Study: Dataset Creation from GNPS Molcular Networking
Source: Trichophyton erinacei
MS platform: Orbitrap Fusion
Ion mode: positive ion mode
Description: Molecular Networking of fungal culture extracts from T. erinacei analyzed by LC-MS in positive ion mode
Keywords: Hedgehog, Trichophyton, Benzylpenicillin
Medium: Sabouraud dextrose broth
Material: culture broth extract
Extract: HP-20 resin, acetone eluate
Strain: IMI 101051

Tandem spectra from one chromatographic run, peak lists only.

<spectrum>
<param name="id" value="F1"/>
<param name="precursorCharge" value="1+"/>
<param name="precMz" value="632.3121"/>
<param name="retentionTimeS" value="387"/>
<mz>615.201 613.181 614.201 595.259 517.302 596.167 563.263 560.008 604.172 597.280 566.167 624.015 586.273 503.283 567.262 535.299 598.450 603.211 571.104 489.172 518.207 585.174 570.164 531.123 609.383 519.923 574.404 460.066 601.318 565.208 558.314 591.909 607.854 389.965 622.249 449.075</mz>
<intensity>100 64 50 35 27 24 23 23 18 13 13 13 12 11 11 10 10 10 10 9 9 9 9 9 9 9 8 8 8 8 7 7 7 7 7 7</intensity>
</spectrum>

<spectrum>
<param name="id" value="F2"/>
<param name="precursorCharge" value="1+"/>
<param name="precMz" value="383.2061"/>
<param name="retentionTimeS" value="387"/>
<mz>286.179 287.182 173.117 268.104 116.102 171.033 296.074 280.008 365.064 114.084 211.095 142.055 355.310</mz>
<intensity>100 18 13 12 12 8 7 3 3 3 3 3 2</intensity>
</spectrum>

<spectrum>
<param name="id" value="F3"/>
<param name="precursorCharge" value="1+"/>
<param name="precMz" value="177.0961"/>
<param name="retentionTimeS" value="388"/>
<mz>149.093 132.071 67.996 82.057 150.056 120.103 96.072 134.116 158.120 158.988 133.082</mz>
<intensity>100 32 22 17 6 6 4 4 3 2 2</intensity>
</spectrum>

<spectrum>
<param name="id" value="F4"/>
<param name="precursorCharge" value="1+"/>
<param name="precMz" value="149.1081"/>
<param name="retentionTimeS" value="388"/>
<mz>132.031 120.946 122.048 134.146 133.044 131.085 67.958 106.031 103.947 82.007 122.831 95.039 103.134 107.069</mz>
<intensity>100 97 37 31 27 26 17 17 12 8 6 5 4 3</intensity>
</spectrum>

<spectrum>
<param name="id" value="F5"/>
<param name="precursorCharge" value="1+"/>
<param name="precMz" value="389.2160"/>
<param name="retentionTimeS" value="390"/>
<mz>371.216 323.250 245.161 353.184 372.074 341.095 324.281 342.156 370.184 354.215 340.089</mz>
<intensity>100 97 15 11 11 10 8 5 3 2 2</intensity>
</spectrum>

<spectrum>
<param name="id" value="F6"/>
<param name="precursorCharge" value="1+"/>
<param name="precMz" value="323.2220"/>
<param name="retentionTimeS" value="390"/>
<mz>277.133 210.157 164.076 278.109 164.982 141.179 211.114 135.023 108.134 267.160</mz>
<intensity>100 83 72 21 10 10 7 7 3 3</intensity>
</spectrum>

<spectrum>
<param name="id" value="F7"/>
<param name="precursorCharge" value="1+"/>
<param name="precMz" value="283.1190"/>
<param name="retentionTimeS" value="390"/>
<mz>239.071 265.077 247.073 211.118 240.027 235.190 237.181 223.121 236.170 266.099 248.029 195.072 212.104 208.183 238.293 253.070 167.084 222.105 224.092</mz>
<intensity>100 26 21 21 16 16 11 10 6 5 5 4 4 3 3 2 2 2 2</intensity>
</spectrum>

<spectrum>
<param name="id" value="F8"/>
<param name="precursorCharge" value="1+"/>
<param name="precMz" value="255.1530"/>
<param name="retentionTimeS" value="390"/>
<mz>237.110 209.135 225.146 238.091 224.046 227.135 195.138 207.153 182.064 211.121 210.235 206.177 228.065 212.017 219.118 199.182 208.007 181.041 112.070 225.957 143.162 155.117 201.184 137.083 213.140 138.067 178.115 236.022 162.939 213.991</mz>
<intensity>100 46 38 37 27 24 20 20 17 14 9 9 8 8 7 6 4 4 3 3 3 3 3 3 3 2 2 2 2 2</intensity>
</spectrum>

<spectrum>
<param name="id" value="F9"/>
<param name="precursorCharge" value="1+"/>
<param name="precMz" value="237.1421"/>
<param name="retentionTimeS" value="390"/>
<mz>207.109 209.101 219.105 208.179 220.043 206.065 209.920 182.126 195.007 181.150 167.053 183.018 190.112 221.242 175.043 213.095 235.020 222.161</mz>
<intensity>100 74 72 33 18 15 14 13 13 9 9 5 3 3 3 3 3 2</intensity>
</spectrum>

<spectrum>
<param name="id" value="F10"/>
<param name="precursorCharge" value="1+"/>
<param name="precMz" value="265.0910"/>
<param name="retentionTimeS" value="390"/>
<mz>237.086 223.132 235.114 222.105 236.092 247.081 195.131 167.032 224.034 211.052 238.113 246.090 169.107 206.070 219.108 221.202 248.044 193.187 220.071 208.049 184.976 212.174 218.204 209.016 202.141 204.128 164.075 234.242 131.971 210.056 195.906 183.032 182.099 249.015 213.103 168.117</mz>
<intensity>100 98 97 88 75 66 40 38 26 25 23 20 19 19 14 14 13 13 11 10 9 9 8 7 7 6 6 5 4 4 4 4 4 4 4 4</intensity>
</spectrum>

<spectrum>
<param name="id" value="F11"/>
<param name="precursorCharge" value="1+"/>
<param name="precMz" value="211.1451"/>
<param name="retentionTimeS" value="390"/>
<mz>193.089 169.085 205.163 207.183 193.987 206.020 167.064 170.045 195.208</mz>
<intensity>100 71 25 20 12 11 10 8 4</intensity>
</spectrum>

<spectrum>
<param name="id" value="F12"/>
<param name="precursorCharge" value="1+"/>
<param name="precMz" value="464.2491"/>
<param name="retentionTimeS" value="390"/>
<mz>436.291 437.291 268.115 446.190 322.135 377.230 254.134 447.187 183.238 211.079 291.990 367.177 226.196 154.891 265.279 435.355 351.083 451.246 437.963 323.054 391.119</mz>
<intensity>100 32 22 18 11 10 10 10 9 6 5 5 4 3 3 3 3 3 3 3 2</intensity>
</spectrum>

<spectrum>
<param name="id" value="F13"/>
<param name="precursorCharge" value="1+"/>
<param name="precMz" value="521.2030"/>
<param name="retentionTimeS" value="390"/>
<mz>503.127 452.235 504.063 502.090 473.165 493.219 485.119 505.076 475.278 476.107 477.286 456.303 378.131 494.229 466.029 511.900 407.496 484.117 492.138 461.114 395.124 377.081 460.087 453.264 390.023 349.072 442.108 486.280 408.295 394.000 405.293 438.120 430.190 432.155 309.027 446.106</mz>
<intensity>100 67 63 62 38 28 25 25 19 18 17 17 14 13 13 12 12 12 10 10 10 10 10 10 10 10 9 9 9 9 8 8 8 8 8 8</intensity>
</spectrum>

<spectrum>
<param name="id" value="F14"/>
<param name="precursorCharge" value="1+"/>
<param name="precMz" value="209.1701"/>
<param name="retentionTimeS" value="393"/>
<mz>191.207 149.111 163.127 165.063 192.156 137.169 181.077 161.141 173.024 164.098 179.089</mz>
<intensity>100 32 26 7 7 4 4 4 4 3 2</intensity>
</spectrum>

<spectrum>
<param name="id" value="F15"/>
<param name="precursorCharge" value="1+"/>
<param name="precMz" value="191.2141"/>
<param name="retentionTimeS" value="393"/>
<mz>163.161 149.189 173.080 161.115 164.081 162.187 136.143 137.121 150.186 174.086 135.169</mz>
<intensity>100 30 15 13 12 5 4 3 3 3 3</intensity>
</spectrum>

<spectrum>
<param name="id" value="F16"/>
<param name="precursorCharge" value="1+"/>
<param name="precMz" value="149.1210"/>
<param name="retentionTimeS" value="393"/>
<mz>134.132 133.064 119.974 94.008 144.949 91.985 107.127 81.973 95.075 131.066 80.063 104.058 129.956</mz>
<intensity>100 66 14 11 9 8 7 6 4 4 4 4 3</intensity>
</spectrum>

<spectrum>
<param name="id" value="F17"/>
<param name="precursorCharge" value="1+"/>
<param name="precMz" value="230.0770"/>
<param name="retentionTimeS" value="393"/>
<mz>183.110 170.035 156.082 168.066 184.081 212.054 202.073 185.122 157.075 186.112 201.130 168.979 200.036 194.099 188.078 158.158 144.043</mz>
<intensity>100 99 86 64 63 44 35 23 13 10 10 10 8 4 4 4 4</intensity>
</spectrum>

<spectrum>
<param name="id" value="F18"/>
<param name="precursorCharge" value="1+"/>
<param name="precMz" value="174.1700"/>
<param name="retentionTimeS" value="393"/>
<mz>156.065 132.087 144.028 146.089 130.107 132.999 157.011</mz>
<intensity>100 52 8 6 5 4 3</intensity>
</spectrum>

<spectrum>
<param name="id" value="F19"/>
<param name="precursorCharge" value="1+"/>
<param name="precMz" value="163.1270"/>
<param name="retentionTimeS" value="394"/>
<mz>135.068 148.061 136.039 146.058 144.093 144.839 120.069 108.141 121.160 132.884 80.020 153.104 69.994 95.860 149.151 122.041 83.952 153.826 117.052 151.085</mz>
<intensity>100 41 35 24 13 12 9 9 7 6 6 6 5 4 3 3 3 2 2 2</intensity>
</spectrum>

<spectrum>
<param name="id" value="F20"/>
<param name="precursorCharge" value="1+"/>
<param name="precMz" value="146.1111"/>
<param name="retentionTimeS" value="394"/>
<mz>128.046 118.096 119.158 105.111 128.965 116.032 70.963 116.947 106.039</mz>
<intensity>100 53 36 24 22 5 2 2 2</intensity>
</spectrum>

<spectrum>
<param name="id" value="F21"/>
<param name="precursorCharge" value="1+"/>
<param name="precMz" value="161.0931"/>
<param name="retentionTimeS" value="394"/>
<mz>133.162 115.079 134.090 68.019 117.013 105.043 117.996 146.099 93.932 148.013 144.956 66.965 69.952 128.056 79.997 144.109 90.996 119.866 81.045 92.017</mz>
<intensity>100 43 33 32 27 17 13 13 10 6 4 4 3 3 3 3 3 2 2 2</intensity>
</spectrum>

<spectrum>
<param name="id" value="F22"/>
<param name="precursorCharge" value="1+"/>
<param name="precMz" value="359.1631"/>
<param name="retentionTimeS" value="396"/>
<mz>270.181 171.046 189.159 242.144 271.219 341.161 246.145 143.166 157.035 313.283 243.288</mz>
<intensity>100 41 33 20 13 10 5 4 3 3 2</intensity>
</spectrum>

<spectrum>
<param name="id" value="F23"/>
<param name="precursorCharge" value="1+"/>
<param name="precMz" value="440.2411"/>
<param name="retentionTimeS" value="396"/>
<mz>412.320 413.322 270.132 327.118 188.076 422.201 341.126 242.159 171.034 395.118</mz>
<intensity>100 19 13 11 10 7 7 6 3 2</intensity>
</spectrum>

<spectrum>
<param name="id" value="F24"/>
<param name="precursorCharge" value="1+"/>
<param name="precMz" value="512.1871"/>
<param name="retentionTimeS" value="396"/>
<mz>494.204 476.107 446.199 493.202 458.160 368.117 483.351 475.255 495.349 484.288 466.162 464.138 467.298 463.108 412.104 446.884 423.182 399.190 369.071 421.061 434.276 385.312 445.342 280.051 450.184 425.147 451.064 383.136 297.121 392.360 477.773 502.042 224.980 396.085 266.288 432.094</mz>
<intensity>100 45 34 27 14 13 12 9 6 5 5 5 5 4 4 4 4 4 4 4 3 3 3 3 3 3 3 2 2 2 2 2 2 2 2 2</intensity>
</spectrum>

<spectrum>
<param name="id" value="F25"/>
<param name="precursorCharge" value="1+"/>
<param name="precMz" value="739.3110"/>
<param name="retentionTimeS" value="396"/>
<mz>438.235 569.280 302.115 353.205 381.240 410.202 439.194 570.229 359.128 551.271 420.152 303.063 354.214 626.276 382.223 552.168 268.062 721.319 360.077 392.226 240.176 411.416 421.150 482.192 664.357 627.269 523.358 269.272 278.215 722.494 351.166 250.076 325.099</mz>
<intensity>100 83 65 55 34 32 24 24 21 20 17 14 11 10 8 8 8 7 6 6 5 5 4 4 4 3 3 3 3 3 2 2 2</intensity>
</spectrum>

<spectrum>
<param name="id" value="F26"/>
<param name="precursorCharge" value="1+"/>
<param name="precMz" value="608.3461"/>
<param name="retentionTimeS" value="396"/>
<mz>580.328 590.319 581.305 438.317 381.206 495.262 591.358 353.144 285.132 398.242 439.117 506.186 551.247 494.221 496.163 480.196 466.137 420.237 410.298 582.889 478.210 354.326 477.156 450.255</mz>
<intensity>100 45 32 20 19 15 14 12 6 5 5 5 4 4 3 3 3 3 3 3 2 2 2 2</intensity>
</spectrum>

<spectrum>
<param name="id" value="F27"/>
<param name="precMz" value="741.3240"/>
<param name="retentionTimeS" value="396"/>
<mz>439.200 570.288 302.192 438.204 303.126 354.160 382.183 381.214 353.203 571.292 569.277 411.227 722.304 552.192 627.209 360.101 410.237 355.132 392.250 269.163 421.264 240.067 440.221 483.148 297.162 249.993 420.230 268.093 365.152 704.222 296.243 326.406 553.068 534.392 359.046 723.128</mz>
<intensity>100 87 57 55 42 35 35 34 31 31 31 30 26 19 16 15 14 11 9 8 8 7 6 6 6 6 6 6 5 5 5 5 4 4 4 4</intensity>
</spectrum>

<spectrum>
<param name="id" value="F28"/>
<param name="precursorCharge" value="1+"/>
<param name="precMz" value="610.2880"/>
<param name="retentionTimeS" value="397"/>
<mz>592.280 493.211 383.254 582.284 593.237 438.200 400.129 384.178 468.271 521.403 465.031 583.217 511.255 382.235 454.209 436.110 339.297 365.240 380.274 325.117 565.119 495.262 482.269 337.192 410.243 268.076 494.126 466.092 564.242 343.157 464.208 211.107 379.250 535.579 183.093 351.064</mz>
<intensity>100 54 40 35 29 21 18 10 9 9 8 8 8 7 7 7 7 6 5 5 5 5 5 5 5 5 4 4 4 4 4 3 3 3 3 3</intensity>
</spectrum>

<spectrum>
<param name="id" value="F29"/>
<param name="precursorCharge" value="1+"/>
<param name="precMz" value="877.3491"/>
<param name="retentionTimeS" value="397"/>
<mz>859.257 858.333 860.330 762.249 867.662 823.431 802.341 840.391 782.914 765.343 772.166 841.378 678.237 868.351 811.216 766.178 495.101 727.317 712.285 849.348 590.223 521.174 798.191 744.651 717.325 800.953 730.198 653.611 842.352 850.420 764.260 616.346 818.600 723.158 563.231 565.186</mz>
<intensity>100 92 50 32 30 28 19 19 16 15 15 14 13 13 13 13 13 12 12 11 11 10 9 9 9 9 9 9 8 8 8 8 8 8 7 7</intensity>
</spectrum>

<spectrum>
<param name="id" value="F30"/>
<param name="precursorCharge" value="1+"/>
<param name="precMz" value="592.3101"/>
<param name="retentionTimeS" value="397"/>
<mz>564.325 574.253 382.126 521.231 565.259 450.148 490.249 405.082 575.223 451.098 573.395 337.271 479.210 480.247 183.100 465.119 365.098 482.305 506.410 311.160 481.123 555.684 379.286 493.418 496.270 547.377 463.307 536.192 546.370 419.375 423.243 422.082 325.159 535.225 285.269 250.184</mz>
<intensity>100 41 32 29 26 23 17 16 15 15 10 10 10 9 9 8 7 7 7 7 7 7 6 6 5 5 5 5 5 4 4 4 4 4 4 3</intensity>
</spectrum>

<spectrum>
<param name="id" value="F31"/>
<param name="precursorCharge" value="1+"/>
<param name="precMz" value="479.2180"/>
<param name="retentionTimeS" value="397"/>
<mz>451.228 461.257 452.187 462.196 460.189 380.124 433.204 408.212 366.143 450.130 382.171 434.126 323.129 381.148 351.145 422.225 414.171 444.244 365.127 435.078 368.131 412.166 367.122 432.193 269.021 463.013 409.222 193.148 363.097 406.166 442.182 436.146 348.141 270.196 404.117 362.076</mz>
<intensity>100 59 27 25 24 16 11 11 10 10 10 9 8 7 7 6 5 5 5 5 4 4 4 4 4 3 3 3 3 3 3 3 2 2 2 2</intensity>
</spectrum>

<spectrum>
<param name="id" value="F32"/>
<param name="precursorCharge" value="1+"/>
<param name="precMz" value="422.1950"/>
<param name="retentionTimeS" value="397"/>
<mz>394.174 404.170 395.150 365.190 325.073 376.981 405.128 351.213 337.127 349.148 308.202 379.230 306.214</mz>
<intensity>100 18 17 12 8 6 5 5 5 3 2 2 2</intensity>
</spectrum>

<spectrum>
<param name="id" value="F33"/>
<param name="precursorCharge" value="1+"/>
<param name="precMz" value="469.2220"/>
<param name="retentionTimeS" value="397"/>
<mz>452.165 287.189 451.211 398.124 395.174 394.173 453.138 341.210 380.193 270.056 396.214 288.104 424.132 399.252 269.059 183.036 323.077 343.186 425.306 450.183 400.248 353.215 381.077 441.744 434.219 271.120 354.212 280.039 377.168 209.035</mz>
<intensity>100 68 28 27 22 21 17 14 13 11 10 8 6 6 5 4 4 4 4 3 3 3 3 3 3 3 3 3 2 2</intensity>
</spectrum>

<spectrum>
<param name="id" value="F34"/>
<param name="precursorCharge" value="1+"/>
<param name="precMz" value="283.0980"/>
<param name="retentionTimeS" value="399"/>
<mz>239.111 265.110 211.132 247.044 240.045 235.104 237.132 223.097 266.083 247.981 236.061 195.085 212.031 253.092 167.041 238.123 222.100 224.122</mz>
<intensity>100 26 22 22 19 15 12 12 6 5 5 4 4 3 3 3 3 2</intensity>
</spectrum>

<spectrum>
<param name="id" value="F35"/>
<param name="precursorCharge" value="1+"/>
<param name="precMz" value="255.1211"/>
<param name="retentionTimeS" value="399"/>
<mz>237.134 238.093 209.094 182.068 227.108 211.974 228.144 211.005 196.180 210.003 194.858 186.175 229.253 94.044 117.056 147.139 225.193 214.105 226.240 110.002 182.789</mz>
<intensity>100 50 47 18 14 13 13 8 8 8 6 6 5 5 4 4 4 3 3 3 2</intensity>
</spectrum>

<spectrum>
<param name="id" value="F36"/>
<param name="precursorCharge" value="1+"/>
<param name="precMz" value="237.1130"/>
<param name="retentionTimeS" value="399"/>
<mz>219.229 209.054 208.010 207.100 220.114 210.116 211.047 195.054 167.087 222.117 218.050 181.960 181.117</mz>
<intensity>100 20 19 15 14 10 7 6 6 5 3 3 2</intensity>
</spectrum>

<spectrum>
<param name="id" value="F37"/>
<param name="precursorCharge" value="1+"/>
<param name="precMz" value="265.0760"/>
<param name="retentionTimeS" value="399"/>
<mz>223.124 222.100 235.069 236.075 237.137 247.068 211.075 195.084 169.064 167.060 248.102 224.097 206.161 246.109 209.152 219.177 208.099 207.058 221.067 184.859 238.151 182.983 193.063 205.052 193.976 214.007 196.153 152.087 229.257 160.994 212.160 219.892 218.007 189.966</mz>
<intensity>100 86 82 65 58 57 41 34 23 22 18 17 16 16 13 13 10 9 7 5 5 5 4 4 3 3 3 3 3 2 2 2 2 2</intensity>
</spectrum>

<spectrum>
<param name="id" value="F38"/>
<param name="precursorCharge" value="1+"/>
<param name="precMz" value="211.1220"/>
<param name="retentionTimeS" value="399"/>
<mz>193.079 169.099 206.114 205.120 167.102 207.082 194.079 170.083 185.016 195.176 208.103 188.940</mz>
<intensity>100 77 28 20 17 17 15 13 7 4 4 2</intensity>
</spectrum>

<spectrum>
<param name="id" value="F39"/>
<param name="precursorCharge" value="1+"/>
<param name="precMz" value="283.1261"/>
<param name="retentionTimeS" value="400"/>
<mz>177.154 133.100 89.043 255.089 195.121 169.089 254.036 197.144 265.051 221.070 239.075 238.155 119.089 136.152 198.117 227.004 215.030 160.154 237.107 183.008 266.037 150.960 224.039 264.031 213.123 177.988 174.930 239.957 164.020 228.204 152.055 214.008 255.911 278.004 211.178 225.964</mz>
<intensity>100 84 41 36 19 14 14 13 11 10 9 7 7 6 6 5 5 5 5 5 4 4 4 4 4 4 4 4 4 4 3 3 3 3 3 3</intensity>
</spectrum>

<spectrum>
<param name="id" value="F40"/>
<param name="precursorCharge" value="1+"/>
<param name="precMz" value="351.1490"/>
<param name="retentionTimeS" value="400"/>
<mz>192.059 220.100 305.120 333.128 253.095 219.111 192.892 238.091 221.011 306.117 277.059 163.943 334.166</mz>
<intensity>100 55 27 15 8 8 8 7 4 4 3 3 3</intensity>
</spectrum>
